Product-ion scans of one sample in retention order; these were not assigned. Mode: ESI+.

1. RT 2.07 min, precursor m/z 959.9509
Large, 15-100%: m/z 501.443, 522.669, 700.647, 712.710, 793.656, 848.689, 857.776, 892.104, 922.022, 938.851

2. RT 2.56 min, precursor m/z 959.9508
Large, 15-100%: m/z 431.496, 606.050, 761.017, 777.596, 843.144, 848.063, 853.056, 880.904, 916.127, 957.973

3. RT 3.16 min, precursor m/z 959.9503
Large, 15-100%: m/z 760.792, 827.045, 911.056, 922.010, 957.990

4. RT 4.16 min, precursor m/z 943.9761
Small, 0-15%: m/z 161.020, 173.072, 339.100, 639.224, 639.954, 671.774, 731.823, 756.872, 878.012
Large, 15-100%: m/z 943.989

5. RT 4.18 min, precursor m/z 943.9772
Small, 0-15%: m/z 415.911, 581.764, 603.857, 730.300, 738.780, 790.990, 879.000, 902.066, 906.848
Large, 15-100%: m/z 943.991

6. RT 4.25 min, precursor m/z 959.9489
Large, 15-100%: m/z 487.331, 667.607, 791.953, 828.201, 860.128, 891.403, 899.408, 906.256, 923.479, 948.154

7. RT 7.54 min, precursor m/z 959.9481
Large, 15-100%: m/z 123.020, 411.136, 713.376, 734.200, 801.556, 818.630, 842.070, 843.688, 918.166, 957.466

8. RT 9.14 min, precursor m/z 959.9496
Large, 15-100%: m/z 132.027, 227.130, 330.140, 453.242, 638.837, 642.767, 693.852, 836.580, 861.062, 862.733

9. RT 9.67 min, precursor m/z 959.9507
Large, 15-100%: m/z 161.019, 429.378, 437.233, 497.042, 701.355, 732.584, 756.671, 858.781, 872.055, 913.318

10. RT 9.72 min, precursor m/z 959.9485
Large, 15-100%: m/z 173.082, 594.785, 649.679, 753.296, 756.671, 783.157, 795.773, 850.727, 852.208, 873.678

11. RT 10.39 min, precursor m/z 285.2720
Large, 15-100%: m/z 106.088, 115.054, 189.096, 191.137, 202.889, 224.235, 227.883, 232.941, 243.015, 270.244

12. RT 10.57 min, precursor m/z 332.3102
Small, 0-15%: m/z 53.031, 144.942, 170.037, 172.910, 226.899, 248.023, 270.276, 308.876, 329.840
Large, 15-100%: m/z 332.314

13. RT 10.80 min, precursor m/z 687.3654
Small, 0-15%: m/z 120.932, 160.953, 190.087, 207.095, 355.185, 523.274, 589.264
Large, 15-100%: m/z 189.085, 521.281, 522.282

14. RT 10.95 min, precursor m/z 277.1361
Large, 15-100%: m/z 145.109, 165.901, 183.909, 184.915, 195.912, 199.192, 201.076, 213.921, 235.048, 256.317

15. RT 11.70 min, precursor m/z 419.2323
Small, 0-15%: m/z 282.905, 319.885, 329.912, 344.916, 379.324, 404.199, 416.358, 416.878, 417.153
Large, 15-100%: m/z 419.238

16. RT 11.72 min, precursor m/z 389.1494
Large, 15-100%: m/z 133.084, 151.072, 167.864, 206.789, 207.010, 221.150, 290.132, 340.840, 349.039, 370.127

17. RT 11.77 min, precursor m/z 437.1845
Large, 15-100%: m/z 271.024, 342.146, 347.249, 355.051, 384.435, 390.445, 397.182, 397.294, 413.702, 421.358

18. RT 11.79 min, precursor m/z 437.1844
Small, 0-15%: m/z 191.809, 197.040, 218.876, 235.033, 297.982, 299.919, 324.799, 352.083
Large, 15-100%: m/z 435.223, 437.190

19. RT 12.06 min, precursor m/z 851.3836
Small, 0-15%: m/z 438.111, 439.193, 750.823, 769.933, 774.862, 790.235, 792.901, 807.983
Large, 15-100%: m/z 437.191, 438.191

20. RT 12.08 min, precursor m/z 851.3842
Small, 0-15%: m/z 158.995, 226.956, 249.172, 303.130, 559.916, 707.584, 762.854
Large, 15-100%: m/z 437.193, 438.192, 808.003

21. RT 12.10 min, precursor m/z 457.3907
Large, 15-100%: m/z 118.075, 158.079, 177.006, 229.186, 282.273, 301.853, 380.314, 380.958, 435.296, 455.307

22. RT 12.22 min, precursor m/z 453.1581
Small, 0-15%: m/z 200.961, 228.196, 232.246, 238.192, 364.269, 392.809, 407.797, 422.792, 433.425
Large, 15-100%: m/z 453.165

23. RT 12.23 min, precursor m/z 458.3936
Large, 15-100%: m/z 109.102, 116.067, 158.077, 210.992, 240.169, 360.828, 398.859, 409.785, 419.003, 455.184

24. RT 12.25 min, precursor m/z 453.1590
Small, 0-15%: m/z 116.072, 142.976, 247.312, 370.093, 370.388, 395.464, 399.257, 410.990, 451.418
Large, 15-100%: m/z 453.165

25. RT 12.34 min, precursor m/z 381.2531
Large, 15-100%: m/z 100.994, 157.081, 171.059, 173.085, 195.087, 229.925, 242.215, 280.963, 343.845, 379.130

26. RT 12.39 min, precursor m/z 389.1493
Large, 15-100%: m/z 149.003, 154.008, 160.167, 175.041, 215.921, 276.822, 307.680, 372.246, 377.837, 382.105

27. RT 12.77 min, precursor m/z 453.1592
Large, 15-100%: m/z 111.077, 117.095, 227.076, 281.895, 332.902, 339.097, 379.119, 402.157, 417.887, 423.189

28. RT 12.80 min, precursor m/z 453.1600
Small, 0-15%: m/z 101.066, 226.947, 239.158, 244.289, 263.056, 264.099, 280.187, 417.985, 451.237
Large, 15-100%: m/z 453.165

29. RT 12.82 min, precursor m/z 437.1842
Large, 15-100%: m/z 218.191, 260.296, 303.119, 304.115, 322.961, 399.372, 399.420, 400.941, 421.352, 434.690

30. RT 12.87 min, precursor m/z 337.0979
Small, 0-15%: m/z 120.840, 137.060, 236.916, 239.161, 240.153, 277.137, 313.059, 334.804, 335.114
Large, 15-100%: m/z 337.101

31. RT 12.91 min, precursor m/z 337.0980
Large, 15-100%: m/z 61.069, 119.092, 151.151, 153.859, 204.976, 274.268, 279.038, 299.306, 335.200, 335.259

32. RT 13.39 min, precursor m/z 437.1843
Large, 15-100%: m/z 98.984, 140.958, 184.893, 196.162, 376.222, 383.304, 395.824, 409.064, 417.017, 421.360

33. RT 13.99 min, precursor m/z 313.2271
Large, 15-100%: m/z 113.961, 140.951, 149.139, 175.028, 254.234, 271.169, 275.876, 293.290, 300.119, 311.255

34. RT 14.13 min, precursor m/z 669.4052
Large, 15-100%: m/z 160.129, 173.117, 402.740, 416.952, 428.397, 556.849, 653.276, 662.004, 666.344, 666.424

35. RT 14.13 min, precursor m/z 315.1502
Small, 0-15%: m/z 175.015, 189.011, 277.027, 293.754, 298.106
Large, 15-100%: m/z 267.091, 295.083, 296.087, 313.095, 315.154

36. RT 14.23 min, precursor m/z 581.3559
Large, 15-100%: m/z 217.019, 248.071, 299.182, 304.160, 307.956, 443.013, 458.065, 470.230, 487.201, 579.517

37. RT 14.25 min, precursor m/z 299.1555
Large, 15-100%: m/z 123.086, 159.123, 187.024, 208.939, 215.152, 238.220, 239.162, 257.251, 283.173, 294.327

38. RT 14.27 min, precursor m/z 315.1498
Large, 15-100%: m/z 132.160, 171.005, 182.950, 185.029, 194.948, 197.150, 276.051, 304.723, 312.367, 313.207

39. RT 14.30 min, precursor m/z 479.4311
Small, 0-15%: m/z 179.112, 195.087, 322.317, 422.368, 459.403, 477.408
Large, 15-100%: m/z 321.322, 461.427, 462.425, 479.437

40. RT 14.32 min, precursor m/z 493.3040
Small, 0-15%: m/z 133.088, 184.112, 200.951, 279.128, 332.158, 374.375, 435.055, 460.270, 482.488
Large, 15-100%: m/z 493.310

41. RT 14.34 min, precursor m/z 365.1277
Large, 15-100%: m/z 109.097, 109.876, 135.027, 158.962, 207.182, 226.951, 252.874, 294.976, 301.085, 363.246

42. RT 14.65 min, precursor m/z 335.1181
Large, 15-100%: m/z 50.926, 181.006, 185.996, 206.783, 235.781, 247.973, 295.044, 305.905, 320.327, 324.867

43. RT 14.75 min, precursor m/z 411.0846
Large, 15-100%: m/z 173.098, 182.869, 184.888, 291.027, 343.129, 345.190, 351.154, 371.159, 376.059, 390.146

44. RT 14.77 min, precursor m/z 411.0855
Large, 15-100%: m/z 152.045, 208.185, 325.308, 334.920, 378.096, 381.253, 389.199, 409.215, 409.265, 409.322

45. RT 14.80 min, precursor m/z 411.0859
Small, 0-15%: m/z 156.184, 295.205, 310.816, 319.664, 360.038, 371.159, 392.709, 408.257, 409.329
Large, 15-100%: m/z 411.092

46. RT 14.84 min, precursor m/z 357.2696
Large, 15-100%: m/z 143.102, 158.962, 222.169, 266.173, 279.840, 281.167, 301.139, 314.010, 315.153, 355.147

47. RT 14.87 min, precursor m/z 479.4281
Large, 15-100%: m/z 216.928, 321.325, 398.100, 421.361, 430.777, 431.236, 454.913, 459.702, 461.426, 462.428

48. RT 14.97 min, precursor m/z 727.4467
Large, 15-100%: m/z 183.138, 206.100, 327.257, 337.128, 374.460, 528.036, 578.860, 639.200, 656.817, 691.114

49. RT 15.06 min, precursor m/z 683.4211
Small, 0-15%: m/z 185.156, 197.981, 198.090, 226.951, 259.170, 362.933, 469.923, 483.880, 565.519
Large, 15-100%: m/z 683.430

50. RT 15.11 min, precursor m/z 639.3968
Large, 15-100%: m/z 82.012, 127.156, 132.073, 194.060, 253.071, 319.825, 500.576, 553.296, 554.311, 621.208

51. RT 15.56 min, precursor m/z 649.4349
Large, 15-100%: m/z 116.124, 175.149, 224.113, 226.946, 309.235, 321.250, 349.154, 365.189, 445.206, 647.431

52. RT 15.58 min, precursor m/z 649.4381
Small, 0-15%: m/z 154.070, 189.170, 226.952, 309.211, 420.826, 429.341, 471.409, 530.839, 549.635
Large, 15-100%: m/z 649.446

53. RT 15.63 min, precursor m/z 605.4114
Small, 0-15%: m/z 90.972, 144.078, 324.304, 338.239, 349.180, 367.120, 408.730, 420.017, 568.505
Large, 15-100%: m/z 605.418

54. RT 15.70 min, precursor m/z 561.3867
Large, 15-100%: m/z 158.995, 184.217, 377.950, 454.031, 466.943, 467.984, 498.245, 546.541, 548.581, 559.432

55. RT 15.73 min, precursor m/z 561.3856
Large, 15-100%: m/z 221.138, 226.953, 249.156, 277.004, 288.919, 299.347, 349.169, 477.783, 557.394, 559.101

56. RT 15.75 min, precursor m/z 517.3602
Large, 15-100%: m/z 158.965, 232.129, 298.171, 361.346, 397.140, 425.851, 426.660, 448.033, 469.824, 514.323

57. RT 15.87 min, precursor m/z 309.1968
Large, 15-100%: m/z 72.944, 107.963, 135.830, 158.155, 173.156, 224.212, 252.972, 269.075, 299.751, 303.349

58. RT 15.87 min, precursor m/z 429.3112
Small, 0-15%: m/z 75.988, 136.967, 158.960, 219.180, 226.950, 235.091, 294.946, 346.927, 396.799
Large, 15-100%: m/z 429.317

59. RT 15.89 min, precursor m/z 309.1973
Large, 15-100%: m/z 111.081, 114.091, 123.075, 149.022, 173.893, 221.156, 249.254, 249.905, 271.254, 307.164

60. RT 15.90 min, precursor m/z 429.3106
Large, 15-100%: m/z 158.967, 218.985, 226.949, 311.290, 337.815, 363.237, 426.225, 427.215, 427.264

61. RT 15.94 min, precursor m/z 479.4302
Large, 15-100%: m/z 125.105, 169.076, 210.117, 225.137, 324.824, 423.398, 441.059, 461.430, 462.427, 477.314

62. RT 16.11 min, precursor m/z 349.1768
Large, 15-100%: m/z 119.085, 179.062, 197.967, 246.050, 281.926, 287.224, 309.200, 326.714, 347.046, 347.258

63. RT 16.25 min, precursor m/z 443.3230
Large, 15-100%: m/z 144.080, 215.094, 226.932, 319.071, 339.071, 375.443, 428.261, 431.199, 441.308, 441.324

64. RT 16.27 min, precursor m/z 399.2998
Large, 15-100%: m/z 204.990, 284.965, 301.139, 306.846, 331.806, 335.034, 361.914, 385.287, 397.225, 397.313

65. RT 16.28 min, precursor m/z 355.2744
Large, 15-100%: m/z 113.049, 173.080, 208.088, 222.900, 265.200, 287.153, 291.857, 300.354, 315.146, 333.254

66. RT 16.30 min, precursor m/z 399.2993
Large, 15-100%: m/z 135.096, 166.100, 259.251, 265.955, 292.697, 301.147, 302.143, 307.170, 331.226, 397.322

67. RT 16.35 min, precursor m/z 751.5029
Large, 15-100%: m/z 59.976, 151.065, 283.260, 298.941, 362.922, 403.848, 413.306, 606.909, 687.433, 749.557

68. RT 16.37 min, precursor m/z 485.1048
Small, 0-15%: m/z 155.094, 200.952, 203.145, 289.095, 416.270, 427.360, 441.295, 465.386, 483.295
Large, 15-100%: m/z 485.112

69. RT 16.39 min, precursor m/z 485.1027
Large, 15-100%: m/z 241.209, 349.940, 371.082, 381.234, 385.150, 447.288, 465.477, 478.911, 483.261, 483.305

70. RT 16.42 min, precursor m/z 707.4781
Large, 15-100%: m/z 129.991, 133.086, 190.923, 226.949, 306.261, 404.918, 432.912, 507.821, 695.810, 701.107

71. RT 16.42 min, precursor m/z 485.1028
Large, 15-100%: m/z 124.073, 201.217, 216.925, 265.158, 290.803, 346.941, 406.175, 417.074, 441.267, 482.804

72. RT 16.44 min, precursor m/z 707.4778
Large, 15-100%: m/z 158.960, 191.179, 286.192, 442.887, 532.114, 545.657, 575.131, 655.078, 656.914, 690.319

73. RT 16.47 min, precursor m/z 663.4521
Large, 15-100%: m/z 252.884, 424.333, 447.317, 461.757, 496.847, 528.841, 580.864, 595.359, 643.439, 661.441

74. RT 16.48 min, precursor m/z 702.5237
Large, 15-100%: m/z 133.082, 177.115, 179.131, 199.125, 226.947, 437.192, 501.882, 566.891, 634.875, 702.513

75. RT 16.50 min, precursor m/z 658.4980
Large, 15-100%: m/z 221.131, 226.946, 271.270, 385.189, 397.227, 422.935, 544.843, 558.249, 641.479, 658.502

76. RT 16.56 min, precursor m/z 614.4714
Large, 15-100%: m/z 137.107, 271.256, 374.299, 415.254, 490.020, 577.343, 597.449, 597.531, 611.310, 614.480

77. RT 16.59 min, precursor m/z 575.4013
Small, 0-15%: m/z 320.683, 339.041, 351.728, 366.231, 416.776, 433.416, 451.227, 539.457, 546.674
Large, 15-100%: m/z 575.410

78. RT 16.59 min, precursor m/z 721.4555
Large, 15-100%: m/z 158.962, 174.024, 175.146, 200.957, 254.888, 352.902, 409.196, 491.086, 701.791, 719.454

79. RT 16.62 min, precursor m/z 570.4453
Large, 15-100%: m/z 213.216, 245.167, 271.258, 309.193, 333.149, 336.920, 353.299, 553.418, 554.439, 570.450

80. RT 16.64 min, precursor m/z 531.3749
Large, 15-100%: m/z 173.088, 177.091, 257.095, 278.966, 295.035, 307.844, 437.867, 482.336, 496.324, 529.367

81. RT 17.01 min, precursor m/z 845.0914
Small, 0-15%: m/z 157.865, 158.975, 226.917, 226.952, 237.107, 319.099, 511.356, 775.932, 807.984
Large, 15-100%: m/z 845.102

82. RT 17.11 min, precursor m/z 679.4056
Large, 15-100%: m/z 117.091, 226.881, 226.948, 235.118, 299.137, 316.891, 336.938, 379.259, 438.000, 677.429

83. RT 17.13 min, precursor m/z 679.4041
Large, 15-100%: m/z 115.071, 146.112, 184.891, 301.179, 430.905, 658.154, 662.306, 671.796, 677.423, 677.457

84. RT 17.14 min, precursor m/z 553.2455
Large, 15-100%: m/z 226.950, 227.962, 230.931, 242.925, 292.217, 351.147, 401.818, 419.167, 420.199, 421.191

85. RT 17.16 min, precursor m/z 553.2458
Small, 0-15%: m/z 158.967, 185.064, 226.980, 232.792, 336.839, 424.218, 540.994, 551.336, 551.509
Large, 15-100%: m/z 553.254

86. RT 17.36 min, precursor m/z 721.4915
Large, 15-100%: m/z 96.872, 226.952, 301.140, 362.917, 409.278, 441.308, 443.294, 445.291, 689.363, 719.458

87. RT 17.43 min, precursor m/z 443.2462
Small, 0-15%: m/z 186.948, 237.990, 271.208, 296.218, 309.235, 375.311, 381.257, 383.308
Large, 15-100%: m/z 373.155, 441.295

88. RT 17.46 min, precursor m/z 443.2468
Small, 0-15%: m/z 226.947, 278.906, 318.172, 363.195, 398.895, 405.245, 441.185, 441.367
Large, 15-100%: m/z 441.296, 443.252

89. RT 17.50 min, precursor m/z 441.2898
Large, 15-100%: m/z 200.115, 255.245, 294.205, 328.407, 353.034, 371.205, 377.842, 437.243, 438.297, 439.373

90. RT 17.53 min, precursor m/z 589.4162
Large, 15-100%: m/z 129.989, 167.074, 173.080, 185.113, 317.941, 387.137, 501.445, 544.672, 549.999, 587.320

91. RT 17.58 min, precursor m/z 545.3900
Large, 15-100%: m/z 155.109, 164.920, 243.953, 412.950, 433.894, 480.729, 503.328, 540.837, 543.047, 543.370

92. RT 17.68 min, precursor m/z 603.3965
Small, 0-15%: m/z 121.103, 151.114, 173.074, 362.931, 469.919, 472.407, 533.023, 585.877, 599.854
Large, 15-100%: m/z 603.401

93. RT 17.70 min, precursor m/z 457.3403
Large, 15-100%: m/z 165.111, 189.090, 241.218, 266.047, 320.865, 379.099, 410.200, 430.245, 455.273, 455.320

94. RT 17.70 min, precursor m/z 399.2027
Small, 0-15%: m/z 150.091, 156.132, 252.903, 261.087, 265.959, 301.106, 321.189, 394.060, 397.326
Large, 15-100%: m/z 399.208

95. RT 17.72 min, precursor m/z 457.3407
Small, 0-15%: m/z 219.271, 226.951, 307.236, 327.030, 364.341, 386.858, 435.882, 455.274, 455.317
Large, 15-100%: m/z 457.347

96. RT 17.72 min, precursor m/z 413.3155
Small, 0-15%: m/z 145.916, 216.181, 225.839, 293.358, 315.154, 321.093, 327.253, 348.872, 365.166
Large, 15-100%: m/z 413.321

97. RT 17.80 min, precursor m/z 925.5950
Small, 0-15%: m/z 427.857, 441.288, 464.296, 565.958, 789.987, 921.165, 921.667, 924.007
Large, 15-100%: m/z 922.011, 923.019

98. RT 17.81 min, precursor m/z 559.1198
Large, 15-100%: m/z 187.940, 226.947, 243.825, 261.164, 311.170, 364.927, 425.329, 475.250, 555.860, 556.374

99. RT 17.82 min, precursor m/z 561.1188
Small, 0-15%: m/z 98.916, 308.218, 478.840, 489.373, 557.469, 558.352, 559.308, 559.513
Large, 15-100%: m/z 559.132, 559.376

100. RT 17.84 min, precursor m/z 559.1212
Small, 0-15%: m/z 324.150, 433.794, 439.304, 456.779, 482.807, 555.876, 556.410, 557.285, 557.426
Large, 15-100%: m/z 559.130

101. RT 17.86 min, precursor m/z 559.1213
Small, 0-15%: m/z 131.968, 173.075, 278.181, 290.182, 347.920, 392.840, 393.858, 420.193, 557.370
Large, 15-100%: m/z 559.128

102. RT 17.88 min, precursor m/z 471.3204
Large, 15-100%: m/z 76.007, 169.081, 218.988, 265.957, 319.242, 330.846, 381.736, 469.260, 469.325, 469.375

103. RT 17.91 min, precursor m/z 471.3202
Small, 0-15%: m/z 123.122, 186.086, 265.965, 282.979, 308.767, 416.237, 429.267, 454.507, 469.313
Large, 15-100%: m/z 471.327

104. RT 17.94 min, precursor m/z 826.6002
Large, 15-100%: m/z 206.145, 221.174, 248.165, 250.179, 251.186, 266.171, 408.306, 409.308, 441.298, 442.297

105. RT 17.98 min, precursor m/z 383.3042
Small, 0-15%: m/z 179.184, 241.182, 254.250, 267.761, 278.882, 300.961, 368.340, 381.303
Large, 15-100%: m/z 367.333, 383.309

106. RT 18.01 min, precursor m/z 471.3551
Large, 15-100%: m/z 241.933, 245.875, 248.801, 359.868, 375.277, 375.948, 414.055, 452.395, 468.341, 469.331

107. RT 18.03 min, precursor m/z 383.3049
Large, 15-100%: m/z 165.116, 211.082, 247.284, 256.215, 262.152, 301.203, 317.920, 341.244, 380.352, 381.222

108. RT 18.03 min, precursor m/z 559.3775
Large, 15-100%: m/z 129.986, 200.126, 208.177, 301.790, 302.223, 309.992, 358.978, 439.208, 514.295, 557.484

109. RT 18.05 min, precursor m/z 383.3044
Large, 15-100%: m/z 107.088, 155.104, 160.008, 164.148, 209.996, 229.120, 298.983, 357.377, 368.357, 381.291

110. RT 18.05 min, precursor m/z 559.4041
Large, 15-100%: m/z 137.069, 182.122, 184.891, 235.124, 266.918, 301.195, 373.297, 433.313, 543.464, 557.410

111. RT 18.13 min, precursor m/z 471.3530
Large, 15-100%: m/z 250.191, 382.736, 404.344, 417.830, 421.046, 434.445, 443.792, 461.843, 469.283, 469.329

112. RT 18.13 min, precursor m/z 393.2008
Small, 0-15%: m/z 170.965, 239.060, 315.173, 331.172, 367.200, 389.368
Large, 15-100%: m/z 313.163, 349.191, 391.290, 393.206

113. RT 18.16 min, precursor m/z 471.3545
Small, 0-15%: m/z 206.114, 374.348, 419.239
Large, 15-100%: m/z 305.171, 336.412, 433.214, 451.405, 468.940, 469.247, 469.315

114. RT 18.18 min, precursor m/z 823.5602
Large, 15-100%: m/z 221.172, 222.178, 236.161, 249.167, 250.178, 266.174, 408.307, 409.303, 441.293, 823.572

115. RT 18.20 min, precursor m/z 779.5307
Large, 15-100%: m/z 151.031, 343.203, 361.275, 364.277, 379.232, 506.109, 560.957, 689.054, 749.995, 775.590

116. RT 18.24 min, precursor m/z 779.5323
Large, 15-100%: m/z 214.966, 303.089, 441.306, 503.114, 773.463, 773.751, 775.585, 777.499, 777.540, 777.616

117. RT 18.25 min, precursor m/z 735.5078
Large, 15-100%: m/z 109.035, 124.975, 265.969, 289.113, 520.971, 539.801, 565.530, 712.490, 733.449, 733.543

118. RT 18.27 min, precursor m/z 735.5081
Large, 15-100%: m/z 203.179, 271.149, 405.887, 430.922, 531.523, 563.388, 575.232, 591.533, 675.868, 731.481

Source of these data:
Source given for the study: Microbial and fungal isolates from lichen
Instrument: maXis
Material: agar culture extract
Study: Lichen isolates
Repository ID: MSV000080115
